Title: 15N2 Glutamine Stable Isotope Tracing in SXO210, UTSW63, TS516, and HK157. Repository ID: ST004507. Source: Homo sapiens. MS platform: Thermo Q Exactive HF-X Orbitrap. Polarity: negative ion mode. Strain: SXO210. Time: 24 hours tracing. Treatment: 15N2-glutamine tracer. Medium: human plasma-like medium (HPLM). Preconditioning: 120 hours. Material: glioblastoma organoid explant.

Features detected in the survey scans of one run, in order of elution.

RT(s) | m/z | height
845 | 174.962 | 5.5e4
845 | 90.010 | 4.6e4
846 | 114.019 | 2.2e5
846 | 116.959 | 6.5e4
846 | 278.928 | 5.8e4
846 | 156.944 | 4.3e4
848 | 165.031 | 1.7e5
848 | 139.007 | 9.2e4
848 | 169.098 | 8.4e4
848 | 313.052 | 5.2e4
848 | 288.909 | 4.3e4
849 | 162.982 | 2.7e5
849 | 121.026 | 1.7e5
849 | 134.047 | 7.4e4
849 | 92.975 | 7.1e4
849 | 556.869 | 6.4e4
849 | 131.071 | 5.0e4
849 | 302.890 | 4.6e4
849 | 77.813 | 4.2e4
850 | 178.972 | 8.7e4
850 | 269.248 | 7.5e4
850 | 185.082 | 5.8e4
850 | 78.919 | 5.7e4
850 | 164.462 | 4.4e4
850 | 115.015 | 4.2e4
851 | 101.024 | 2.7e5
851 | 156.998 | 1.6e5
851 | 154.966 | 6.5e4
851 | 351.860 | 6.1e4
851 | 214.926 | 6.0e4
851 | 138.028 | 5.0e4
851 | 234.921 | 5.0e4
851 | 164.035 | 4.9e4
851 | 156.066 | 4.2e4
852 | 177.040 | 4.5e4
852 | 158.126 | 4.3e4
853 | 121.032 | 3.4e5
853 | 225.216 | 1.7e5
853 | 122.035 | 8.3e4
853 | 115.003 | 7.1e4
